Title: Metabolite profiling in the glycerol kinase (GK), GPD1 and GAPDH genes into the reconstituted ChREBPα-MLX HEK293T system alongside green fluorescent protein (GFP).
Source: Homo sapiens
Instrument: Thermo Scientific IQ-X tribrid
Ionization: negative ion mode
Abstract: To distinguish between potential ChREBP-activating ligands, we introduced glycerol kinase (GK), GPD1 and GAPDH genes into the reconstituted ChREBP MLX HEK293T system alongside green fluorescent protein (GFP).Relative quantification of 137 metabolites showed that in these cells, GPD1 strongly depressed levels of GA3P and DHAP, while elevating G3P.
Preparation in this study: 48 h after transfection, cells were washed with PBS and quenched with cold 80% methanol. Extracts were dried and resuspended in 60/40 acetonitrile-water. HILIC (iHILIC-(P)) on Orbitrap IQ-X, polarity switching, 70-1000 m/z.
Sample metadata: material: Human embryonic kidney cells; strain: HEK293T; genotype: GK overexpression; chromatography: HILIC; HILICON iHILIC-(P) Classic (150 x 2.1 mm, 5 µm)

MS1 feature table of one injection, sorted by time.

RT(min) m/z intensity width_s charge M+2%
9.01 324.945 2.1e4 6 - -
9.01 258.038 1.7e4 12 - -
9.04 325.071 5.6e4 8 1 -
9.04 268.916 4.4e4 8 - -
9.04 435.146 3.0e4 6 - -
9.04 266.967 2.5e4 8 - -
9.04 429.020 2.4e4 8 - -
9.04 459.031 2.1e4 8 - -
9.04 168.999 1.7e4 8 - -
9.04 326.934 1.6e4 6 - -
9.07 282.020 2.0e5 8 1 -
9.07 319.043 1.1e5 22 - -
9.07 345.034 7.6e4 8 1 -
9.07 603.003 5.5e4 8 1 -
9.07 200.986 4.2e4 9 - -
9.07 587.029 3.9e4 8 1 -
9.07 282.522 3.3e4 8 2 -
9.07 351.104 2.6e4 8 - -
9.07 700.980 2.1e4 11 - -
9.07 591.044 1.7e4 9 - -
9.07 141.261 1.3e4 8 - -
9.09 289.033 2.2e5 14 1 2
9.09 265.148 7.3e4 20 1 4
9.09 205.035 6.6e4 17 1 -
9.09 89.020 1.5e4 11 - -
9.09 685.005 1.5e4 9 - -
9.12 480.981 1.9e5 8 1 4
9.12 124.007 1.0e5 17 - -
9.12 80.965 5.2e4 12 - -
9.12 250.972 3.2e4 8 2 -
9.12 441.191 1.8e4 9 - -
9.12 158.009 1.6e4 17 - -
9.12 305.045 1.5e4 28 - -
9.14 502.951 4.5e4 8 1 16
9.14 150.971 2.3e4 9 - -
9.14 209.030 2.0e4 9 - -
9.14 401.015 1.5e4 9 - -
9.14 314.055 1.3e4 8 - -
9.17 118.999 1.9e5 9 - -
9.17 316.026 6.6e4 8 - -
9.20 75.009 4.0e4 17 - -
9.20 100.986 3.7e4 25 - -
9.20 114.020 2.6e4 57 - -
9.20 140.996 1.9e4 363 - -
9.20 103.999 1.7e4 20 - -
9.20 103.040 1.5e4 43 - -
9.20 386.016 1.4e4 8 - -
9.22 101.024 1.5e5 32 - -
9.22 80.965 6.8e4 14 - -
9.22 289.115 3.5e4 8 - -
9.22 172.958 1.9e4 28 - -
9.22 94.030 1.7e4 36 - -
9.22 330.059 1.5e4 11 - -
9.25 362.050 2.1e5 6 1 -
9.25 76.970 1.3e5 37 - -
9.25 194.906 9.4e4 11 - -
9.25 165.019 4.0e4 42 1 -
9.25 272.883 1.9e4 9 - -
9.25 116.900 1.7e4 29 - -
9.25 195.906 1.4e4 11 - -
9.27 89.027 9.1e4 8 - -
9.27 102.056 6.8e4 59 - -
9.27 154.965 5.5e4 19 - -
9.27 536.068 5.4e4 8 1 -
9.27 116.928 3.2e4 14 - -
9.27 424.076 2.1e4 8 - -
9.27 128.040 1.8e4 13 - -
9.27 479.091 1.4e4 14 - -
9.30 196.895 4.4e4 12 - -
9.30 134.895 4.2e4 14 - -
9.30 332.110 1.4e4 8 - -
9.33 371.925 8.9e4 6 1 -
9.33 545.007 8.3e4 6 - -
9.33 309.956 2.1e4 8 - -
9.33 369.977 2.1e4 9 - -
9.33 425.080 1.8e4 8 - -
9.33 441.998 1.7e4 6 - -
9.33 135.496 1.6e4 9 - -
9.33 440.950 1.4e4 8 - -
9.35 532.029 8.9e4 6 - -
9.35 219.563 6.2e4 8 2 -
9.35 440.132 5.7e4 8 1 -
9.35 519.052 4.0e4 6 - -
9.35 194.022 3.1e4 12 - -
9.35 356.999 2.9e4 9 - -
9.35 250.973 2.8e4 8 - -
9.35 358.947 2.3e4 8 - -
9.35 663.024 2.2e4 6 - -
9.35 323.028 1.8e4 9 - -
9.38 131.046 9.7e4 8 - -
9.38 199.001 2.1e4 8 - -
9.38 152.002 2.1e4 8 - -
9.40 317.099 1.3e5 8 1 -
9.40 325.071 7.8e4 6 - -
9.40 275.088 6.9e4 8 - -
9.40 465.476 2.4e4 8 - -
9.40 262.963 1.4e4 8 - -
9.43 308.978 8.6e4 8 - -
9.43 209.030 3.2e4 9 - -
9.43 333.094 2.7e4 6 - -
